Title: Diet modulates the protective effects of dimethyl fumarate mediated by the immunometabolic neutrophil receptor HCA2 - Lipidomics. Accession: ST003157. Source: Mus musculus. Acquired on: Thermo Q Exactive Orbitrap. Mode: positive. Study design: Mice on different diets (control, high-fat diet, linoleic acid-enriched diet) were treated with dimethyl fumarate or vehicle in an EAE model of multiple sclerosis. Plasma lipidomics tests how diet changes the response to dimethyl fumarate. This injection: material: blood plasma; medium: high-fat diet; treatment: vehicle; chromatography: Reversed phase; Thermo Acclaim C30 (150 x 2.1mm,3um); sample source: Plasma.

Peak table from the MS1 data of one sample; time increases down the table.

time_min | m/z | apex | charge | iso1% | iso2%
19.95 | 1022.815 | 9.5e6 | 1 | 82 | -
19.95 | 913.722 | 1.8e6 | - | - | -
19.95 | 984.799 | 1.1e6 | - | - | -
19.99 | 1800.507 | 9.2e6 | - | - | -
19.99 | 1880.486 | 9.1e6 | 1 | 115 | 92
19.99 | 597.486 | 8.6e6 | 1 | 42 | -
19.99 | 832.737 | 7.0e6 | 1 | 56 | 18
19.99 | 1851.535 | 5.7e6 | 1 | 115 | -
19.99 | 1875.534 | 5.3e6 | 1 | 141 | -
19.99 | 647.502 | 4.6e6 | - | - | -
19.99 | 988.807 | 4.2e6 | - | - | -
19.99 | 1855.472 | 4.0e6 | - | - | -
19.99 | 1019.730 | 3.0e6 | - | - | -
19.99 | 1850.523 | 2.6e6 | - | - | -
19.99 | 1906.505 | 2.3e6 | 1 | 134 | 86
19.99 | 948.893 | 1.8e6 | - | - | -
19.99 | 1901.547 | 1.4e6 | - | - | -
19.99 | 1903.558 | 1.3e6 | - | - | -
19.99 | 535.470 | 6.6e5 | - | - | -
20.04 | 1856.483 | 7.6e6 | 1 | 117 | -
20.04 | 967.713 | 6.4e6 | 1 | 81 | -
20.04 | 806.721 | 3.9e6 | 1 | 61 | -
20.04 | 987.812 | 2.9e6 | - | - | -
20.04 | 1155.702 | 1.4e6 | - | - | -
20.04 | 837.694 | 1.2e6 | - | - | -
20.08 | 890.728 | 4.9e6 | - | - | -
20.08 | 561.486 | 2.9e6 | - | - | -
20.08 | 587.502 | 2.2e6 | - | - | -
20.08 | 1793.460 | 1.2e6 | - | - | -
20.13 | 934.784 | 8.6e6 | 1 | 69 | -
20.13 | 1075.914 | 3.9e6 | 1 | 70 | 31
20.13 | 1049.897 | 2.5e6 | 1 | 84 | -
20.13 | 1049.835 | 2.1e6 | - | - | -
20.18 | 1883.503 | 9.1e6 | 1 | 56 | 45
20.18 | 943.713 | 8.0e6 | 1 | 53 | -
20.18 | 1858.497 | 7.7e6 | 1 | 74 | 46
20.18 | 1853.544 | 7.0e6 | 1 | 83 | 60
20.18 | 1877.545 | 6.5e6 | 1 | 115 | -
20.18 | 995.729 | 6.3e6 | 1 | 49 | -
20.18 | 652.536 | 4.1e6 | 1 | 23 | -
20.18 | 1904.566 | 1.3e6 | - | - | -
20.18 | 1023.882 | 1.1e6 | - | - | -
20.22 | 964.806 | 7.3e6 | 1 | 56 | -
20.22 | 960.799 | 6.2e6 | 1 | 75 | -
20.22 | 1704.428 | 6.2e6 | 1 | 103 | -
20.22 | 1700.476 | 5.5e6 | - | - | -
20.22 | 963.809 | 5.3e6 | - | - | -
20.22 | 897.699 | 4.9e6 | - | - | -
20.22 | 800.681 | 3.8e6 | - | - | -
20.22 | 663.452 | 9.6e5 | - | - | -
20.31 | 523.471 | 8.7e6 | - | - | -
20.31 | 830.732 | 5.1e6 | - | - | -
20.31 | 837.731 | 2.1e6 | - | - | -
20.31 | 1050.847 | 1.5e6 | - | - | -
20.36 | 939.812 | 8.7e6 | - | - | -
20.36 | 872.657 | 7.8e6 | - | - | -
20.36 | 649.519 | 7.2e6 | 1 | 60 | -
20.36 | 900.884 | 6.3e6 | - | - | -
20.36 | 1763.497 | 2.2e6 | - | - | -
20.40 | 940.807 | 9.0e6 | 1 | 59 | -
20.40 | 337.272 | 1.1e6 | - | - | -
20.44 | 893.701 | 3.6e6 | 1 | 70 | -
20.44 | 915.797 | 2.7e6 | 1 | 79 | -
20.48 | 980.773 | 5.9e6 | - | - | -
20.48 | 971.729 | 5.0e6 | - | - | -
20.48 | 1856.569 | 4.8e6 | - | - | -
20.48 | 920.717 | 4.4e6 | - | - | -
20.48 | 782.722 | 2.2e6 | - | - | -
20.53 | 1005.788 | 8.0e6 | - | - | -
20.53 | 808.738 | 5.0e6 | 1 | 60 | -
20.53 | 563.503 | 4.3e6 | - | - | -
20.53 | 1888.548 | 4.0e6 | 1 | 113 | -
20.53 | 962.815 | 3.7e6 | 1 | 97 | -
20.53 | 1861.522 | 3.6e6 | - | - | -
20.53 | 654.552 | 3.5e6 | - | - | -
20.53 | 958.784 | 3.2e6 | - | - | -
20.53 | 1882.584 | 2.2e6 | 1 | 147 | -
20.53 | 629.541 | 1.3e6 | - | - | -
20.53 | 1063.910 | 1.0e6 | - | - | -
20.58 | 1857.580 | 9.8e6 | 1 | 133 | 84
20.58 | 1862.533 | 9.5e6 | 1 | 111 | -
20.58 | 891.741 | 9.1e6 | 1 | 55 | 22
20.58 | 1077.928 | 8.0e6 | 1 | 72 | -
20.58 | 909.781 | 6.8e6 | - | - | -
20.58 | 966.823 | 6.1e6 | 1 | 54 | -
20.58 | 965.830 | 4.0e6 | - | - | -
20.58 | 997.741 | 3.9e6 | - | - | -
20.58 | 590.522 | 1.7e6 | - | - | -
20.62 | 1767.531 | 7.0e6 | 1 | 120 | 62
20.62 | 1051.914 | 4.9e6 | 1 | 80 | -
20.62 | 1793.550 | 4.0e6 | - | - | -
20.62 | 1865.546 | 3.9e6 | - | - | -
20.72 | 796.737 | 8.9e6 | 1 | 61 | -
20.72 | 1679.504 | 6.7e6 | 1 | 115 | -
20.76 | 941.831 | 8.9e6 | - | - | -
20.76 | 916.809 | 6.7e6 | 1 | 64 | -
20.76 | 895.718 | 3.8e6 | - | - | -
20.76 | 1684.458 | 3.1e6 | - | - | -
20.80 | 947.727 | 3.6e6 | - | - | -
20.80 | 1860.603 | 3.1e6 | - | - | -
20.85 | 1028.860 | 7.9e6 | 1 | 78 | -
20.85 | 942.823 | 6.7e6 | - | - | -
20.85 | 973.740 | 4.8e6 | 1 | 60 | -
20.85 | 921.728 | 3.9e6 | - | - | -
20.85 | 1721.537 | 2.4e6 | - | - | -
20.89 | 1835.593 | 1.0e7 | 1 | 116 | 73
20.89 | 1840.546 | 8.6e6 | 1 | 126 | 60
20.89 | 930.826 | 7.0e6 | - | - | -
20.89 | 964.833 | 4.5e6 | - | - | -
20.89 | 688.602 | 3.2e6 | - | - | -
20.89 | 1773.575 | 2.8e6 | - | - | -
20.95 | 653.550 | 1.0e7 | - | - | -
20.95 | 589.518 | 6.5e6 | 1 | 45 | -
20.95 | 810.755 | 5.1e6 | - | - | -
20.95 | 591.535 | 3.9e6 | 1 | 47 | -
20.95 | 537.487 | 1.5e6 | - | - | -
20.98 | 940.830 | 9.4e6 | - | - | -
20.98 | 919.771 | 6.5e6 | 1 | 52 | -
20.98 | 1030.876 | 5.1e6 | 1 | 65 | -
20.98 | 1065.931 | 3.3e6 | 1 | 61 | -
20.98 | 565.518 | 2.1e6 | - | - | -
21.03 | 1604.356 | 8.7e6 | 1 | 113 | 50
21.03 | 1812.602 | 6.2e6 | - | - | -
21.03 | 1817.552 | 5.4e6 | 1 | 142 | -
21.03 | 1838.620 | 3.0e6 | - | - | -
21.03 | 841.763 | 1.5e6 | - | - | -
21.11 | 903.914 | 9.7e6 | - | - | -
21.11 | 631.566 | 8.1e6 | 1 | 51 | -
21.11 | 944.839 | 5.7e6 | - | - | -
21.11 | 949.746 | 4.5e6 | - | - | -
21.11 | 924.750 | 3.5e6 | - | - | -
21.11 | 966.845 | 3.0e6 | 1 | 70 | -
21.16 | 1079.946 | 6.4e6 | 1 | 66 | -
21.16 | 1581.355 | 5.8e6 | - | - | -
21.16 | 1550.387 | 5.2e6 | - | - | -
21.16 | 960.801 | 4.5e6 | - | - | -
21.16 | 728.634 | 4.5e6 | - | - | -
21.16 | 1053.930 | 1.8e6 | - | - | -
21.25 | 372.360 | 7.6e6 | - | - | -
21.25 | 257.226 | 6.7e6 | - | - | -
21.25 | 1044.941 | 5.2e6 | - | - | -
21.25 | 1363.427 | 5.0e6 | 1 | 105 | -
21.25 | 1007.885 | 4.8e6 | - | - | -
21.25 | 838.787 | 4.8e6 | - | - | -
21.25 | 299.273 | 3.4e6 | - | - | -
21.25 | 676.601 | 2.7e6 | - | - | -
21.25 | 1349.187 | 2.3e6 | - | - | -
21.25 | 1032.893 | 2.2e6 | - | - | -
21.25 | 2713.330 | 1.8e6 | 1 | 140 | -
21.25 | 314.291 | 1.6e6 | - | - | -
21.25 | 341.548 | 1.1e6 | - | - | -
21.25 | 293.206 | 8.8e5 | - | - | -
21.30 | 860.806 | 4.5e6 | - | - | -
21.30 | 896.775 | 3.3e6 | 1 | 47 | -
21.30 | 922.783 | 3.1e6 | - | - | -
21.30 | 895.770 | 2.7e6 | - | - | -
21.30 | 921.790 | 2.0e6 | - | - | -
21.30 | 274.260 | 1.4e6 | - | - | -
21.33 | 835.796 | 2.1e6 | - | - | -
21.37 | 1582.372 | 9.8e6 | - | - | -
21.37 | 942.849 | 8.5e6 | 1 | 73 | -
21.37 | 1577.417 | 6.1e6 | - | - | -
21.37 | 886.823 | 4.0e6 | - | - | -
21.37 | 968.864 | 2.7e6 | - | - | -
21.42 | 305.247 | 6.4e6 | - | - | -
21.42 | 678.620 | 3.4e6 | 1 | 40 | -
21.42 | 987.834 | 1.4e6 | - | - | -
21.42 | 493.479 | 5.9e5 | - | - | -
21.47 | 1353.215 | 9.2e6 | 1 | 104 | -
21.47 | 1943.722 | 8.2e6 | 1 | 68 | -
21.47 | 1294.146 | 7.8e6 | 1 | 88 | 48
21.47 | 1273.170 | 7.6e6 | - | - | -
21.47 | 1988.784 | 5.7e6 | 1 | 114 | -
21.47 | 2015.811 | 3.1e6 | - | - | -
21.47 | 386.377 | 1.4e6 | - | - | -
21.47 | 341.320 | 8.5e5 | - | - | -
21.51 | 1316.373 | 9.8e6 | - | - | -
21.51 | 1911.753 | 9.4e6 | 1 | 167 | 107
21.51 | 1316.076 | 7.6e6 | - | - | -
21.51 | 259.242 | 7.1e6 | 1 | 15 | -
21.51 | 273.257 | 6.5e6 | - | - | -
21.51 | 313.288 | 6.1e6 | - | - | -
21.51 | 329.047 | 5.1e6 | - | - | -
21.51 | 961.819 | 5.0e6 | 1 | 84 | -
21.51 | 2616.386 | 4.9e6 | - | - | -
21.51 | 1314.993 | 4.0e6 | - | - | -
21.51 | 370.330 | 3.7e6 | - | - | -
21.51 | 369.320 | 3.3e6 | - | - | -
21.51 | 370.374 | 3.1e6 | - | - | -
21.51 | 2617.338 | 2.9e6 | 1 | 184 | -
21.51 | 299.273 | 2.7e6 | - | - | -
21.51 | 369.389 | 2.6e6 | - | - | -
21.51 | 329.298 | 2.6e6 | - | - | -
21.51 | 285.257 | 2.5e6 | - | - | -
21.51 | 261.257 | 2.5e6 | - | - | -
21.51 | 301.288 | 1.9e6 | - | - | -
21.51 | 258.229 | 1.9e6 | - | - | -
21.51 | 369.396 | 1.8e6 | - | - | -
21.51 | 271.241 | 1.5e6 | - | - | -
21.51 | 370.385 | 1.4e6 | - | - | -
